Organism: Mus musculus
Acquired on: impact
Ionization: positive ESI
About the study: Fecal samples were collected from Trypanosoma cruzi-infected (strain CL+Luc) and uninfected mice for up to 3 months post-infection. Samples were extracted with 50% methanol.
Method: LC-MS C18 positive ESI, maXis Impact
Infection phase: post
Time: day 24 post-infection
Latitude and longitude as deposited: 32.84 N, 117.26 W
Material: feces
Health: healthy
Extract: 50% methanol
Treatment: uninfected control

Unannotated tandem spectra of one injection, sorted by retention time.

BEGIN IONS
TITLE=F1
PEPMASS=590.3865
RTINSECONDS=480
117.096 5
131.074 10
175.139 2
189.115 1
327.188 2
331.213 2
389.250 2
429.286 1
447.299 2
461.273 2
519.342 1
554.374 37
554.875 26
555.382 10
555.880 3
563.375 2
587.431 2
590.386 100
END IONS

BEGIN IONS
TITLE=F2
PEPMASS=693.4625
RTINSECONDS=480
87.051 2
103.045 2
115.080 4
117.096 9
131.076 5
151.090 2
157.107 2
175.137 3
233.178 3
447.292 2
493.300 2
609.381 2
656.432 4
656.925 4
689.934 2
690.426 8
691.458 11
693.462 100
END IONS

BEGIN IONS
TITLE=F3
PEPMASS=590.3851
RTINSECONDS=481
117.096 6
131.075 7
175.137 3
331.207 2
371.250 2
389.253 3
403.232 2
447.293 4
448.291 2
519.303 2
532.687 3
554.376 38
554.876 24
555.378 9
555.876 4
563.388 2
590.384 100
END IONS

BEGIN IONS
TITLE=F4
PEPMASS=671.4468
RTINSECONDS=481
87.051 3
103.047 3
115.081 3
117.097 10
131.074 6
157.128 3
175.138 4
233.177 3
347.172 2
447.288 3
507.309 3
565.349 3
634.407 6
634.911 4
635.407 3
667.911 4
668.414 2
671.447 100
END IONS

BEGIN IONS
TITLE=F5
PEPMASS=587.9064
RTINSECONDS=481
117.099 12
131.075 33
133.091 6
157.129 7
175.139 13
177.122 9
233.183 9
331.212 11
389.245 9
447.291 12
461.273 8
532.675 7
554.297 8
554.372 100
554.880 64
555.378 14
584.879 11
586.365 6
END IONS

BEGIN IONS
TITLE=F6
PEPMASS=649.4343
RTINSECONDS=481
103.045 4
117.095 7
131.073 3
133.089 3
175.137 3
186.128 3
233.178 7
331.211 3
343.199 7
361.207 3
389.260 4
405.240 3
447.285 3
637.415 4
645.901 6
646.408 4
647.431 13
649.432 100
END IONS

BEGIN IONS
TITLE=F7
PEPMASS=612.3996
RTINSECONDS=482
87.053 1
115.081 1
117.060 1
117.095 3
175.138 3
186.129 3
233.180 1
279.239 2
313.194 1
331.214 1
389.212 1
429.278 1
447.258 1
505.301 2
576.388 1
583.397 4
583.904 2
612.398 100
END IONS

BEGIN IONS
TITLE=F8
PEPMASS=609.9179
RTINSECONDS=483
99.087 20
117.059 24
117.097 100
157.126 35
175.139 90
279.237 48
313.203 42
331.175 37
389.214 32
389.256 44
447.250 23
583.396 97
583.894 61
606.395 27
606.711 24
607.061 42
607.397 28
608.373 21
END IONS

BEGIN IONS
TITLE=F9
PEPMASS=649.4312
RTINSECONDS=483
115.080 5
117.096 9
131.074 7
175.137 6
343.206 3
389.249 4
429.286 3
447.291 4
464.813 3
579.371 5
591.376 3
612.407 5
612.896 5
637.423 4
645.904 6
646.410 3
647.441 23
649.434 100
END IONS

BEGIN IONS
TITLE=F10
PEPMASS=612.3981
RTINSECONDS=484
117.060 2
117.096 5
175.137 2
233.179 1
279.238 1
313.203 1
331.205 1
389.218 3
389.251 2
429.287 1
447.257 2
447.301 2
505.298 3
563.342 2
583.393 3
583.896 3
584.397 1
612.398 100
END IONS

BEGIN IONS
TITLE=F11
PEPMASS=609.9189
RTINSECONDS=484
115.081 32
117.060 28
117.096 100
175.135 61
186.128 25
233.177 32
325.215 25
326.219 60
331.173 48
389.218 69
447.260 58
505.306 37
563.339 41
576.390 39
583.393 50
583.898 76
606.420 39
607.431 32
END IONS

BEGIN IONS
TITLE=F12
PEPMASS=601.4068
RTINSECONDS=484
99.086 3
117.060 7
117.096 8
157.129 4
175.099 4
319.199 25
320.206 5
325.215 20
337.207 100
338.213 18
339.215 3
341.200 3
355.218 9
389.219 7
447.256 7
505.300 7
563.346 5
598.387 4
END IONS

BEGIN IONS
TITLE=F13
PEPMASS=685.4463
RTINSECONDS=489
103.044 3
117.097 4
157.109 1
175.137 4
205.112 1
233.180 1
313.202 2
331.215 1
361.186 2
389.253 2
419.227 1
447.296 1
477.271 2
535.311 2
593.358 3
651.391 3
656.441 2
685.446 100
END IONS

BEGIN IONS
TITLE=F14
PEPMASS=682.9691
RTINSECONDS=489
99.086 36
103.045 63
117.096 100
147.069 25
157.111 26
157.125 32
175.139 97
186.128 35
233.178 32
313.202 38
389.251 30
419.227 41
447.299 27
477.270 25
593.354 35
651.392 44
656.449 37
679.466 41
END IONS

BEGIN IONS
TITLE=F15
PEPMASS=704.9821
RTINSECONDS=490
87.049 23
103.045 23
108.092 14
115.081 19
117.097 52
157.109 21
175.139 33
186.129 28
233.177 20
389.257 17
521.295 19
579.335 21
637.383 21
695.423 21
700.970 18
701.473 100
701.980 53
702.474 18
END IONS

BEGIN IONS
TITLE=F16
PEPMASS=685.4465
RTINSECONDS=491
115.081 2
117.097 6
157.109 2
157.127 3
175.138 5
233.178 3
313.200 1
361.186 2
389.253 3
419.227 2
447.298 3
477.268 2
535.310 3
593.351 2
651.403 2
656.441 2
656.950 1
685.446 100
END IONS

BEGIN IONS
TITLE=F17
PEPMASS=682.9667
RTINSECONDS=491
99.085 25
103.045 22
117.096 89
157.108 22
157.128 43
175.138 69
186.127 21
313.200 26
361.187 20
389.253 36
419.226 34
477.269 42
593.349 38
652.397 25
656.440 25
679.459 100
679.960 28
680.465 21
END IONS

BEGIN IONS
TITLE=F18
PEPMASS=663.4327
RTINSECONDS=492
103.043 2
117.096 4
175.137 3
186.131 1
233.177 2
313.199 2
331.211 1
375.201 2
389.254 3
433.243 2
447.294 2
491.286 3
505.338 1
549.333 2
607.367 1
634.431 2
634.936 1
663.432 100
END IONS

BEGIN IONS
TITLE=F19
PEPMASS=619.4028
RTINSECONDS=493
117.095 4
131.075 9
175.135 6
279.238 3
337.238 17
338.234 5
389.250 5
403.231 6
447.293 4
461.272 3
505.341 4
519.316 3
563.382 3
583.396 30
583.896 29
584.396 10
584.896 4
619.405 100
END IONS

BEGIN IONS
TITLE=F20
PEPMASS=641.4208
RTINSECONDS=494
81.038 2
87.051 2
99.087 2
117.096 6
131.076 3
175.138 3
233.177 3
313.199 2
389.256 2
447.265 2
447.294 2
505.314 2
563.335 2
581.392 2
612.411 4
612.918 2
621.386 3
641.418 100
END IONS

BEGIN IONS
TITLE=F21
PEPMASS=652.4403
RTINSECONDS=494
87.051 28
103.045 55
117.096 100
175.137 70
313.208 21
331.208 23
375.202 24
433.243 74
491.283 48
492.284 28
607.362 22
648.913 53
649.431 41
649.909 23
650.072 30
650.405 69
650.440 47
650.749 35
END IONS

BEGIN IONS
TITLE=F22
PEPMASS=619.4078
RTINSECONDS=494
117.095 9
131.076 12
157.126 5
175.137 9
279.231 3
313.196 3
337.235 10
390.268 3
403.232 3
404.233 3
583.391 39
583.898 24
584.390 7
584.887 3
596.717 4
617.426 3
619.405 100
END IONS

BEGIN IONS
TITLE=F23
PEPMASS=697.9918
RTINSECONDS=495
103.046 23
117.097 85
131.074 57
157.129 46
175.137 100
177.117 25
233.178 24
313.204 24
389.261 20
391.233 23
447.300 24
505.340 21
565.362 23
663.425 29
663.933 23
681.445 26
695.422 34
696.437 94
END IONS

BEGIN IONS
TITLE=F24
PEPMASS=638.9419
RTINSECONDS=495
115.082 40
117.059 39
117.096 93
175.103 20
175.136 100
233.177 52
331.210 30
389.214 36
389.251 51
447.259 62
447.294 43
505.302 36
505.336 35
612.412 88
612.920 73
621.380 33
622.383 26
635.425 45
END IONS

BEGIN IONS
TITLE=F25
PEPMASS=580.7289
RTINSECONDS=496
87.051 26
99.084 27
115.080 31
117.095 100
131.073 24
133.091 31
175.137 63
331.208 59
371.241 30
389.251 88
429.292 34
447.296 49
455.280 28
505.341 52
539.299 46
542.356 25
563.378 33
577.707 26
END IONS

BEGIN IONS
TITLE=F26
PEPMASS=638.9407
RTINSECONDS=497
115.082 36
117.060 27
117.096 100
175.138 73
233.176 31
313.204 28
389.219 51
389.252 32
393.088 33
447.259 62
505.297 44
563.340 36
581.243 84
612.413 63
612.916 40
621.381 29
635.427 72
637.301 29
END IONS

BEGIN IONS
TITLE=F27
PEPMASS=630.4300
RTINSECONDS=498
87.050 23
99.087 48
117.058 41
117.096 62
133.093 24
157.127 37
175.136 100
331.178 23
389.218 66
389.249 34
447.258 89
505.299 71
506.303 29
563.338 65
564.347 28
621.375 30
626.889 28
627.421 23
END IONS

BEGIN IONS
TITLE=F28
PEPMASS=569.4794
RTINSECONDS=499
97.108 16
121.106 15
123.121 12
135.121 31
149.137 12
165.133 14
179.148 14
193.165 12
217.199 37
235.208 44
245.230 14
253.219 47
254.223 14
263.241 25
281.251 26
447.299 12
567.365 100
567.704 91
END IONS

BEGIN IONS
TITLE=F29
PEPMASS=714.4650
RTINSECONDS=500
103.045 2
117.097 5
157.109 2
157.126 2
175.137 4
186.127 2
233.180 3
313.201 2
361.189 2
389.254 3
419.227 2
447.297 2
477.269 3
535.315 3
593.355 2
651.394 3
709.436 3
714.466 100
END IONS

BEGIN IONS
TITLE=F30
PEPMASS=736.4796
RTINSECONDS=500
103.044 3
117.096 7
157.109 2
157.127 2
175.136 4
186.129 3
215.149 2
233.177 3
331.214 2
389.252 2
405.217 2
447.297 4
521.293 2
563.372 2
579.334 2
637.372 2
695.429 2
736.479 100
END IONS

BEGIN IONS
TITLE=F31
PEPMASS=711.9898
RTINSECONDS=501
103.045 38
115.081 32
117.097 94
157.110 35
157.126 40
175.137 100
186.129 31
233.179 44
313.201 37
331.210 34
389.253 52
447.292 40
477.267 42
535.311 54
593.350 42
651.392 51
708.479 46
709.442 63
END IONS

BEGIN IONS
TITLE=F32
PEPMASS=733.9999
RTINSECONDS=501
99.085 28
103.046 26
115.081 24
117.096 100
157.125 44
175.138 84
186.129 27
233.179 52
405.212 35
447.294 25
463.254 33
521.295 24
579.336 29
637.380 35
695.420 40
729.990 35
730.490 98
730.992 52
END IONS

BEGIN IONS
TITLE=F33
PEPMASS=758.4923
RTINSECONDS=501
89.065 3
117.096 8
157.109 6
157.128 3
175.137 9
186.130 4
233.181 3
313.204 3
389.252 3
447.299 4
449.237 3
505.332 3
623.364 2
653.405 2
681.408 3
729.486 3
739.451 2
758.492 100
END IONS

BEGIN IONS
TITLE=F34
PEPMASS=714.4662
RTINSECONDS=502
99.086 2
103.044 3
117.096 5
157.108 2
175.138 4
186.130 2
233.177 3
313.205 2
361.186 2
389.255 2
419.228 3
447.290 2
477.269 3
505.339 2
593.350 2
651.399 3
709.435 2
714.467 100
END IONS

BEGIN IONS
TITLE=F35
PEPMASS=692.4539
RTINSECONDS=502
99.087 2
103.044 3
115.081 2
117.096 5
157.127 2
175.137 3
186.129 2
233.178 2
375.201 2
389.253 3
433.243 2
447.289 2
491.285 2
549.325 2
607.365 3
663.948 1
665.411 2
692.453 100
END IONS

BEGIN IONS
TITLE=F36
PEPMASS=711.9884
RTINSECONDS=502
99.087 35
103.043 44
117.096 100
157.108 40
157.128 39
175.137 83
186.129 41
233.179 34
331.213 29
389.253 57
419.228 37
447.294 41
535.312 43
651.392 44
708.482 54
708.786 30
709.127 33
709.459 49
END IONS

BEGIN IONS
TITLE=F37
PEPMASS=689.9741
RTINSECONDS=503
87.050 28
115.081 25
117.096 100
157.126 40
175.137 59
186.128 25
233.179 29
331.213 27
371.244 25
389.256 44
433.247 29
447.297 32
491.283 47
505.335 27
549.327 39
607.364 29
663.450 25
665.409 30
END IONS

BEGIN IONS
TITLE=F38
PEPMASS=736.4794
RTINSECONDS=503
99.086 3
103.045 3
117.097 9
131.076 3
133.091 3
157.127 3
175.137 6
186.131 3
215.148 3
233.179 4
313.206 3
389.255 5
447.296 4
463.256 4
505.341 3
579.340 3
637.382 3
736.480 100
END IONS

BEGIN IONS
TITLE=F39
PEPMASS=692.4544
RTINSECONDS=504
99.086 2
103.045 3
108.091 2
117.096 5
157.109 2
175.137 4
186.129 3
233.178 3
375.201 3
389.254 3
433.242 3
447.292 2
491.279 2
549.328 3
607.364 3
663.449 2
665.409 3
692.453 100
END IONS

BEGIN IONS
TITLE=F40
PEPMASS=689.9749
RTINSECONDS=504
87.049 23
103.045 38
115.080 27
117.097 100
175.137 55
186.129 31
233.179 37
313.205 28
331.213 24
375.200 35
389.255 23
433.243 36
447.295 26
491.281 38
549.327 27
607.367 34
663.453 33
686.471 30
END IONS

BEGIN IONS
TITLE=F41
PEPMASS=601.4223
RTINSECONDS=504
87.050 22
99.085 18
115.079 25
117.096 100
133.091 23
175.140 40
233.178 19
313.203 28
331.215 27
371.240 21
389.254 61
429.284 21
447.294 58
448.300 21
505.337 49
563.384 36
599.034 19
599.691 22
END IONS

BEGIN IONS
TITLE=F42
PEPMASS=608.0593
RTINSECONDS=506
117.096 19
135.121 13
149.139 16
161.137 10
189.168 16
203.184 11
205.199 12
217.199 14
257.229 17
285.261 15
369.354 100
370.360 40
389.253 14
447.295 17
505.337 14
563.376 13
606.053 11
606.393 21
END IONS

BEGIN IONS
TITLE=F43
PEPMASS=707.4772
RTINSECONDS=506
99.085 4
103.044 2
117.096 9
133.092 3
157.111 2
175.137 7
186.129 3
233.178 3
331.216 2
389.258 3
405.245 3
447.293 3
579.372 3
637.419 3
670.436 3
695.456 4
703.943 4
707.476 100
END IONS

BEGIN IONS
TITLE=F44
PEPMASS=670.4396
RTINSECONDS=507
99.086 2
115.082 2
117.059 2
117.096 6
175.101 2
175.136 5
186.130 2
233.179 3
389.221 2
389.253 4
447.255 2
447.289 3
505.301 2
563.342 2
621.384 2
641.438 3
641.937 2
670.440 100
END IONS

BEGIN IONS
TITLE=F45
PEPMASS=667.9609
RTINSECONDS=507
117.060 22
117.096 35
175.137 34
233.178 32
389.220 22
389.252 28
447.261 30
447.297 31
505.308 23
563.344 27
641.437 33
641.941 28
664.453 18
664.768 85
665.103 100
665.437 82
665.763 38
666.103 19
END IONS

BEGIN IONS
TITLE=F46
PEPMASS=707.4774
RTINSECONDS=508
99.086 3
115.080 3
117.095 8
131.075 3
133.090 2
157.108 4
157.124 3
175.137 8
233.178 3
389.253 5
405.250 4
447.293 4
579.372 3
637.416 2
670.441 7
670.943 4
695.451 3
707.476 100
END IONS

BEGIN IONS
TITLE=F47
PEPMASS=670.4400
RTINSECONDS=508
117.059 2
117.096 4
157.127 2
175.137 4
233.181 2
331.177 2
331.214 1
389.219 2
389.254 3
447.260 3
447.294 3
505.302 3
563.344 2
621.381 2
641.436 4
641.940 2
642.444 2
670.440 100
END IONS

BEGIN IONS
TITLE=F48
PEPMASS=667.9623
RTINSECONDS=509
99.085 11
117.096 41
157.109 13
175.137 24
233.178 12
389.217 11
389.254 15
447.264 15
505.297 14
563.342 15
621.385 21
641.433 22
664.455 28
664.763 80
664.950 14
665.099 100
665.435 57
665.765 27
END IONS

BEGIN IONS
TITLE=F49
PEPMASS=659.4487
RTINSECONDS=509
87.050 34
89.066 41
99.086 32
115.081 43
117.060 51
117.096 76
133.089 37
157.126 41
175.098 34
175.138 100
233.178 33
291.219 28
389.249 31
447.262 74
505.301 69
563.342 70
621.380 39
656.424 39
END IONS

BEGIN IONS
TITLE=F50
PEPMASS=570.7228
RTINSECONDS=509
117.096 100
133.091 24
175.137 42
233.178 30
313.197 37
331.212 56
371.239 24
389.253 90
390.257 26
393.212 31
411.753 31
429.286 26
447.294 56
451.260 32
505.332 43
509.300 36
567.336 49
567.870 24
END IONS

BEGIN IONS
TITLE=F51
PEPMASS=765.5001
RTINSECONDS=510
103.043 3
117.097 9
157.111 3
157.126 3
175.138 5
186.129 4
233.180 3
313.202 2
331.216 2
389.253 4
405.207 2
447.297 4
463.254 2
521.298 3
579.338 2
695.420 3
753.461 2
765.500 100
END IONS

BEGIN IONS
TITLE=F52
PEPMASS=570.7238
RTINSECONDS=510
117.095 83
133.093 46
144.080 31
157.127 38
175.136 37
313.203 34
331.215 42
371.242 33
389.252 100
411.250 40
440.272 46
447.294 69
451.255 30
469.292 36
498.315 33
505.335 58
509.296 51
567.345 67
END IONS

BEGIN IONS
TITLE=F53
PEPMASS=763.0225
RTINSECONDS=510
99.087 29
103.043 21
115.081 27
117.097 100
157.109 22
175.137 79
186.129 29
233.179 30
331.211 24
389.253 35
447.294 23
505.340 20
521.295 21
579.337 20
695.423 25
753.459 33
759.505 25
760.013 25
END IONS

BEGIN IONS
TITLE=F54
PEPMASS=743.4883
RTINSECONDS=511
99.086 3
103.044 2
117.096 7
157.127 3
175.138 5
186.128 4
233.178 3
361.190 2
389.256 3
419.229 3
447.293 4
477.268 3
505.341 3
535.310 2
593.353 2
651.396 4
709.435 3
743.488 100
END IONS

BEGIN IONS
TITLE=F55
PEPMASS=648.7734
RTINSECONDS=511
99.086 17
115.081 20
117.096 37
133.091 14
157.128 22
175.137 29
177.116 26
233.176 15
333.246 15
337.238 100
338.244 17
447.295 14
505.338 13
521.333 13
590.727 25
591.059 16
612.417 26
612.912 13
END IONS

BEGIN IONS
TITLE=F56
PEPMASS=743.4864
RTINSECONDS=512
103.045 3
117.096 9
157.108 3
157.128 3
175.138 6
186.129 4
233.179 3
313.200 3
361.185 2
389.256 4
419.229 3
447.295 4
505.336 3
535.311 3
593.350 2
651.389 4
709.441 3
743.487 100
END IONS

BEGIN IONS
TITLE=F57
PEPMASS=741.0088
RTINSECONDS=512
99.085 24
103.045 29
115.082 27
117.096 100
157.112 25
157.125 27
175.138 53
186.128 27
233.179 29
389.254 39
447.296 29
477.269 20
505.336 24
535.308 24
593.353 32
651.396 32
709.438 30
737.489 23
END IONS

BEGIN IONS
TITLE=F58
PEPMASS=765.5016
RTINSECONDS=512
117.097 8
157.128 4
175.138 5
186.129 5
215.150 3
233.179 4
331.210 2
389.254 4
447.295 4
463.254 2
505.331 2
521.294 3
563.377 3
579.335 2
637.375 3
695.419 4
753.460 2
765.502 100
END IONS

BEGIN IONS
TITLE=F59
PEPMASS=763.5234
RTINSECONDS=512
87.050 29
99.087 29
103.045 33
115.082 32
117.097 100
157.108 29
157.127 43
175.138 76
186.129 31
233.179 46
389.251 39
463.253 27
505.330 29
521.298 29
637.376 26
695.420 33
753.456 25
760.012 38
END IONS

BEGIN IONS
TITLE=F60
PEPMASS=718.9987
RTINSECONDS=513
99.087 30
103.045 38
108.091 26
115.079 21
117.097 100
157.128 23
175.138 68
186.130 20
233.179 41
375.201 21
389.257 29
433.244 21
447.295 28
491.289 24
505.334 25
549.327 29
665.416 30
715.474 20
END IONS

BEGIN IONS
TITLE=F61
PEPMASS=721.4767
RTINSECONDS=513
87.051 2
99.086 2
103.045 3
117.096 8
157.109 2
157.126 2
175.137 5
186.130 2
233.179 3
375.200 3
389.253 4
433.243 4
447.293 3
491.287 3
549.328 2
607.367 2
665.408 3
721.474 100
END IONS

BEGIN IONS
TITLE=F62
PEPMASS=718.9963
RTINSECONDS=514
99.086 29
103.045 47
115.080 28
117.096 100
157.109 39
157.128 30
175.138 87
179.102 25
186.129 37
233.179 40
375.198 29
389.252 39
433.243 51
447.293 49
491.286 40
549.325 40
665.412 34
715.469 27
END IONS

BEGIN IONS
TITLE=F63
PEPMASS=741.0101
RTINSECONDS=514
103.046 30
117.096 100
157.126 27
175.137 54
186.130 26
205.113 22
233.178 37
389.255 41
419.230 24
447.297 29
477.267 26
505.337 25
593.359 26
651.398 22
709.436 26
737.502 81
737.798 22
738.003 36
END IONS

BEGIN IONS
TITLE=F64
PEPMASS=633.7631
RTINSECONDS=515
87.049 19
99.086 29
117.096 94
133.092 29
157.127 27
175.137 63
233.179 42
313.206 39
331.212 45
371.247 26
389.254 78
447.295 100
505.335 81
506.334 27
563.377 58
576.056 23
621.419 55
631.406 21
END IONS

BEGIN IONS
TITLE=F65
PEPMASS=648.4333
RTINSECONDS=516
99.086 5
115.082 6
117.095 13
133.090 6
157.130 5
175.139 12
337.240 5
389.254 11
403.235 5
447.298 13
505.335 7
563.372 6
612.421 26
612.921 18
613.420 11
645.081 9
645.418 7
648.428 100
END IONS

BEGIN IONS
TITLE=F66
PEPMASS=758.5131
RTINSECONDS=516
115.081 3
117.096 8
157.108 3
157.128 3
175.138 7
186.129 4
233.179 3
333.192 3
389.254 5
391.236 3
447.299 3
505.337 6
563.377 3
565.359 3
623.400 4
681.448 3
739.481 3
758.512 100
END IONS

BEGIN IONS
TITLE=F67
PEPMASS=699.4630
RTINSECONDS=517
87.051 3
99.086 4
117.096 6
133.090 4
157.128 3
175.139 6
177.117 3
233.177 3
331.212 3
389.253 3
447.296 3
505.293 3
563.339 3
563.371 2
621.382 3
679.429 3
697.426 3
699.462 100
END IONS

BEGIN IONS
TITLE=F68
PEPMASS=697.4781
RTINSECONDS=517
89.065 34
99.087 47
115.081 42
117.060 40
117.096 82
157.128 64
175.137 100
177.117 35
215.151 32
233.178 50
313.200 38
389.219 45
447.270 42
447.290 42
505.301 56
621.384 54
670.463 44
695.460 31
END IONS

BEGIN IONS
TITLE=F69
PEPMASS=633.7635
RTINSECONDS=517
87.050 22
115.081 28
117.097 86
133.091 33
157.127 23
175.138 56
233.177 22
313.202 28
331.212 38
371.242 24
389.253 100
447.297 93
505.334 49
506.337 23
563.380 60
621.423 54
630.410 23
630.738 26
END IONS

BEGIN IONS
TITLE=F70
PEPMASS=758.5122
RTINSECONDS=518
99.086 5
117.096 11
157.109 6
175.138 7
177.118 3
186.132 3
313.202 3
371.244 3
389.256 6
391.233 5
447.296 5
505.335 5
565.360 3
621.426 3
623.398 4
681.445 4
754.986 4
758.512 100
END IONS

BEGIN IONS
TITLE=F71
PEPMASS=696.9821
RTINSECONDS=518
99.086 31
115.080 32
117.096 100
133.090 27
157.124 28
175.138 72
186.129 34
233.180 41
389.220 43
389.249 39
447.260 49
447.297 44
505.300 44
563.346 41
621.386 30
670.454 52
670.964 33
693.445 30
END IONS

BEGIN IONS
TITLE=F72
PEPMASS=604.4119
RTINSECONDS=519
99.086 28
115.081 24
117.096 87
133.090 34
175.138 57
233.179 35
313.203 33
331.210 42
387.239 23
389.252 68
433.266 26
437.244 45
447.297 100
462.279 31
495.278 36
505.339 35
553.315 34
563.379 36
END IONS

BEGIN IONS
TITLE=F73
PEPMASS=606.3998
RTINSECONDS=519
117.096 13
133.090 5
175.136 6
313.202 5
331.211 5
389.253 10
404.241 4
437.235 5
447.294 10
491.304 4
495.279 4
505.334 8
553.320 4
563.379 5
578.363 4
603.398 5
604.395 6
606.397 100
END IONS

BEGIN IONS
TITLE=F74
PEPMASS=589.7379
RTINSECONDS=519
87.051 34
117.097 100
133.090 52
157.128 22
175.136 60
233.178 31
255.157 25
313.203 39
331.211 42
371.243 40
389.252 90
393.214 62
447.298 73
451.249 21
505.337 65
509.300 44
563.377 57
567.330 49
END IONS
